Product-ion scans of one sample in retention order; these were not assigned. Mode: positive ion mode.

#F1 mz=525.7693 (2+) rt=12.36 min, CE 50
strong (>30%): 127.087 143.081 155.082 216.250 228.399 228.424 686.468 896.459 1013.311
medium (5-30%): 142.183 332.109 515.809 663.601

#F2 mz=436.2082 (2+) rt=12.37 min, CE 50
strong (>30%): 127.086 228.418 570.302
medium (5-30%): 93.079 93.898 103.672 128.208 155.081 226.229 314.884

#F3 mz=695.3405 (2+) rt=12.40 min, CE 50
strong (>30%): 155.081 171.076 187.108 197.104 228.398 228.429 268.130 300.120 357.178 454.232 721.350 908.454 936.452
medium (5-30%): 211.108 248.491 485.249 513.242 669.320 698.167 937.452 1175.593 1203.605

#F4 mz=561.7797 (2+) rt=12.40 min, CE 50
strong (>30%): 187.107 228.411
medium (5-30%): 127.088 129.102 194.542 383.160 462.180 522.987 669.332

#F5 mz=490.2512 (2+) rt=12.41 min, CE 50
strong (>30%): 129.102 228.409 228.465
medium (5-30%): 125.703 127.415 141.102 147.749 160.448 172.174 189.408 201.123 287.239 833.191 856.546

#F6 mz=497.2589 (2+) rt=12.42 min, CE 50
strong (>30%): 228.412
medium (5-30%): 118.011 129.104 141.101 197.732 223.119 244.166 481.249 606.163 722.369

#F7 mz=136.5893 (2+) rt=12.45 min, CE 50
strong (>30%): 70.065
medium (5-30%): 60.056 116.070 175.119 228.411
weak (<5%): 71.068 98.060 130.097 136.590 158.093

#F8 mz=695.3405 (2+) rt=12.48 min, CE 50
strong (>30%): 228.398 228.430
medium (5-30%): 171.077 184.178 187.108 197.104 454.228 526.436 678.654 678.804 908.456 936.464

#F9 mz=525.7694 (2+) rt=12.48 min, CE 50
strong (>30%): 127.086 228.404 228.436 896.464
medium (5-30%): 122.335 143.081 155.081 261.770 336.696 559.014 580.969

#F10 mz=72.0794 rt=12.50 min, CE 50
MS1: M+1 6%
strong (>30%): 55.054 72.081
medium (5-30%): 57.057
weak (<5%): 53.039

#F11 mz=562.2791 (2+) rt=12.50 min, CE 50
strong (>30%): 228.412 228.462
medium (5-30%): 363.857 856.385

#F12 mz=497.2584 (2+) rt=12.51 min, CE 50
strong (>30%): 228.406 228.439
medium (5-30%): 119.778 129.103 130.087 134.577 135.069 234.664 237.769 301.183 303.786 636.835 768.488

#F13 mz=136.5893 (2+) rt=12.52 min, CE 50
strong (>30%): 70.065
medium (5-30%): 60.056 116.071 175.119
weak (<5%): 71.069 130.097 136.589 158.093 228.417

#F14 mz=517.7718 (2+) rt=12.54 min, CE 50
strong (>30%): 228.412
medium (5-30%): 127.087 129.102 147.112 160.166 218.860 308.136 368.206 396.195 517.773 566.271 791.380

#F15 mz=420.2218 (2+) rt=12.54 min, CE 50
strong (>30%): 228.417
medium (5-30%): 127.086 197.104 203.103 370.223

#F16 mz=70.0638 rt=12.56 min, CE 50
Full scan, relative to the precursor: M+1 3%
strong (>30%): 70.065
weak (<5%): 43.054 68.049

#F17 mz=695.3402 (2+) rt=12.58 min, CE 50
strong (>30%): 228.412
medium (5-30%): 187.107 293.725 301.045

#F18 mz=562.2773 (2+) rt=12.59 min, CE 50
strong (>30%): 228.417
medium (5-30%): 127.086 129.102 131.848 145.474 215.450 439.151 608.779 811.404 882.440

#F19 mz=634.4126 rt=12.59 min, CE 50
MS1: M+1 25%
strong (>30%): 68.709 69.145 70.065 73.625 99.527 101.576 140.407 162.694 228.380 228.402 228.434 228.455 403.937

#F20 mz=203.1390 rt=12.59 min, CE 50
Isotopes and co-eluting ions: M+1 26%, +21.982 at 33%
strong (>30%): 86.097
medium (5-30%): 56.229 74.336 82.861 111.005 125.576

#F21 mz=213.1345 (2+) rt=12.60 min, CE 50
strong (>30%): 110.071
medium (5-30%): 60.056 70.065 83.060 86.096 93.045 111.075 116.070 175.119 228.405 288.202
weak (<5%): 56.049 69.070 71.069 72.081 95.060 121.040 130.098 156.113 158.092 228.437

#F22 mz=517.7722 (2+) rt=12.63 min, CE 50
strong (>30%): 115.087 127.087 129.102 130.087 147.113 152.082 155.083 171.077 228.417 244.166 251.112 268.142 301.188 308.137 368.202 396.197 517.773 566.269 639.343 706.369 763.387 791.379

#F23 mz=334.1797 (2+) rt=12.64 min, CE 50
strong (>30%): 86.060 127.087 228.418 513.279
medium (5-30%): 84.081 87.191 101.442 102.083 155.082 171.077 174.977 175.120 229.286

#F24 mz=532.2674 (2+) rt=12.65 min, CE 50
strong (>30%): 228.418
medium (5-30%): 112.087 127.087 143.081 158.094 171.077 175.119 226.120 240.968 254.404 554.308 625.341 705.401 722.389

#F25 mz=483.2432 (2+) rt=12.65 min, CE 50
strong (>30%): 115.087 127.087 129.102 153.898 193.262 228.402 228.432 270.662 331.612 452.770 653.336 724.380 735.979 760.000

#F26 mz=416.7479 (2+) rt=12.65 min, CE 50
strong (>30%): 173.129 228.417
medium (5-30%): 112.086 112.774 129.102 130.086

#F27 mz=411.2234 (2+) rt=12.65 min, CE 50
strong (>30%): 129.102 130.086 136.076 147.113 237.123
medium (5-30%): 91.055 101.071 107.050 119.049 135.068 174.092 192.102 193.098 228.417 310.178 335.497 411.226
weak (<5%): 180.916 228.352

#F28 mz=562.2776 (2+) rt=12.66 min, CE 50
strong (>30%): 228.410
medium (5-30%): 121.089 127.087 155.082 666.818

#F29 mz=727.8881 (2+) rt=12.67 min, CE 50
strong (>30%): 171.077 228.405 228.436 727.888
medium (5-30%): 1051.556

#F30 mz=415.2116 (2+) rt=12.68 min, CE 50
strong (>30%): 228.397 228.429
medium (5-30%): 87.667 102.319 126.055 188.962 189.087 302.190 392.872 459.271 646.417

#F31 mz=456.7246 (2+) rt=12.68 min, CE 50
strong (>30%): 228.406 228.438
medium (5-30%): 110.071 127.087 129.102 187.108 191.135 336.764 431.744 671.799

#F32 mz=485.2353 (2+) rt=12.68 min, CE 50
strong (>30%): 127.087 129.103 141.102 228.406 228.463
medium (5-30%): 109.624 133.359 152.549 178.738 376.839

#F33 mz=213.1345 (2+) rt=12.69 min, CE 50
strong (>30%): 110.071
medium (5-30%): 60.056 70.065 83.060 86.096 93.045 116.071 175.119 228.424 288.203
weak (<5%): 56.049 69.070 72.080 111.075 112.087 121.040 130.097 156.112 158.092 213.136 271.175

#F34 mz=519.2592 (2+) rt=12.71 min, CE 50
strong (>30%): 187.110 228.428 497.266
medium (5-30%): 109.920 126.956 127.087 141.102 206.959 211.579 228.398 281.785 400.136 461.745 592.498 638.147 736.884

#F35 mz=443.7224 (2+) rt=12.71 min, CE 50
strong (>30%): 228.397 228.429
medium (5-30%): 157.253 190.660 329.191 446.024 722.203

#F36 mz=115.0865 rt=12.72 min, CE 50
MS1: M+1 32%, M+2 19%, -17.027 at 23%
strong (>30%): 70.065
medium (5-30%): 115.087
weak (<5%): 44.161 44.593 81.011

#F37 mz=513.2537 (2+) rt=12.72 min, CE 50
strong (>30%): 127.087 143.082 171.077 175.119 228.380 228.428
medium (5-30%): 131.763 155.082 158.788 649.263 742.351

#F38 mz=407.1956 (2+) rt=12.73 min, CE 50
strong (>30%): 129.102
medium (5-30%): 86.097 101.108 150.058 195.114 228.422 240.135

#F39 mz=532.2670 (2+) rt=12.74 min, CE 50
strong (>30%): 228.412
medium (5-30%): 129.103 155.082 158.092 175.119 222.162 334.408 554.307 625.350

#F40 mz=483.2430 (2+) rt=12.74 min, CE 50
strong (>30%): 228.428 724.375
medium (5-30%): 127.087 135.332 141.103 160.370 189.087 228.396 353.163 400.165 633.107 653.343

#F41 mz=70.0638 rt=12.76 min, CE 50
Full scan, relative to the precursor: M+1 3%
strong (>30%): 70.065
weak (<5%): 43.054 68.049

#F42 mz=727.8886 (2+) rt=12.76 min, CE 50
strong (>30%): 171.076 228.405 228.434 727.884
medium (5-30%): 359.193 692.374

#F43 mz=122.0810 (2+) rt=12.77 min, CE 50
strong (>30%): 56.049 57.033 104.071 122.081
medium (5-30%): 69.033 70.065 74.060 84.081 228.404
weak (<5%): 82.148 87.044 94.205 130.086 228.435

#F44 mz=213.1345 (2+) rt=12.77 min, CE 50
strong (>30%): 110.071
medium (5-30%): 60.056 70.065 83.060 86.096 93.045 116.071 175.119 228.403 288.203
weak (<5%): 56.049 69.070 72.081 81.045 112.087 121.039 130.098 156.113 158.093 178.133 228.436

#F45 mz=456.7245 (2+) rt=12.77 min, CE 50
strong (>30%): 228.399 228.431
medium (5-30%): 127.087 191.834 194.031 197.593 336.905 819.360

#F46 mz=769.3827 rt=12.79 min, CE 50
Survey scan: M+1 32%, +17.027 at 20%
strong (>30%): 84.081 104.895 127.086 129.102 155.081 268.266 301.188 526.299 597.338 769.385
medium (5-30%): 226.120 244.164 319.821 334.240 662.592

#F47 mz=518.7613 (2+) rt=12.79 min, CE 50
strong (>30%): 228.405 228.437
medium (5-30%): 111.685

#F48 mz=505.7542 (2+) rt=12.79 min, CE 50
strong (>30%): 228.414
medium (5-30%): 127.087 228.356 228.467 228.518 402.216 601.014 635.330

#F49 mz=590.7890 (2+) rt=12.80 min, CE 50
strong (>30%): 228.398 228.431
medium (5-30%): 129.102 219.045 254.566 666.115 975.300

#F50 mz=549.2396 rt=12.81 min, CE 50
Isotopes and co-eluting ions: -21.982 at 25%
strong (>30%): 70.065
medium (5-30%): 79.955 86.060 120.844 239.110 256.320 523.579

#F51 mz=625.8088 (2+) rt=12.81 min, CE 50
strong (>30%): 228.418
medium (5-30%): 155.082 258.171 603.827 738.343

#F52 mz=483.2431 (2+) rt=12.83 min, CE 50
strong (>30%): 127.086 228.418
medium (5-30%): 138.562 149.667 167.697 426.256 509.733 653.338 698.640 724.367

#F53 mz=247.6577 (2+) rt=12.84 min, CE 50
strong (>30%): 70.065 74.060 84.081 110.071 130.086
medium (5-30%): 56.050 76.264 103.226 147.098 147.113 167.118 185.128 228.405 291.504

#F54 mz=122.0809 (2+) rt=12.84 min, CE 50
strong (>30%): 56.049 57.033 104.070 122.081
medium (5-30%): 70.065 228.401 228.434
weak (<5%): 69.033 74.060 84.081 87.044

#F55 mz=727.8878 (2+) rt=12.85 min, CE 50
strong (>30%): 171.077 228.414 727.888
medium (5-30%): 354.017 431.561 1182.683

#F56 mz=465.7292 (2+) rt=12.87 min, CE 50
strong (>30%): 113.122 143.081 171.076 228.402 228.431

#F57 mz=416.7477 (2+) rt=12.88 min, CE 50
strong (>30%): 173.129 228.417 632.370
medium (5-30%): 112.087 114.310 126.772 129.102 130.087 135.824 147.113 161.741 199.395 241.131 244.165 360.039 486.268 811.105

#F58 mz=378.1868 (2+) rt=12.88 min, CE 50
strong (>30%): 217.118
medium (5-30%): 122.510 228.406 436.447

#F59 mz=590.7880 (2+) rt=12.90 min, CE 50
strong (>30%): 228.410
medium (5-30%): 127.087 129.102 155.081 1078.729

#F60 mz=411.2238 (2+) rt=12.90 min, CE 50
strong (>30%): 130.087 136.075 147.113 228.418 237.124
medium (5-30%): 87.727 101.071 106.070 110.072 129.102 181.761 192.103 195.529 209.077 221.753 264.386 271.699 692.563

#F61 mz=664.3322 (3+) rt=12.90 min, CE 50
strong (>30%): 228.406 228.438
medium (5-30%): 284.357 630.656 649.662 736.343

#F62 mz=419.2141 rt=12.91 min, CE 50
strong (>30%): 70.065 127.086 228.409
medium (5-30%): 54.612 58.334 59.310 77.234 83.448 84.081 92.528 120.249 194.721

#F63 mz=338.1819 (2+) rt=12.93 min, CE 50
strong (>30%): 112.087 136.076 175.119 321.156 338.181
medium (5-30%): 88.076 97.076 98.060 107.049 110.061 115.087 116.070 119.049 140.082 156.066 157.109 158.092 206.093 228.410 278.149 279.135 304.128

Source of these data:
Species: Escherichia coli
Instrument: Thermo Orbitrap Exploris 240
Strain: clinical isolate
Treatment: untreated growth control
Time: 4 h
Material: culture supernatant
Data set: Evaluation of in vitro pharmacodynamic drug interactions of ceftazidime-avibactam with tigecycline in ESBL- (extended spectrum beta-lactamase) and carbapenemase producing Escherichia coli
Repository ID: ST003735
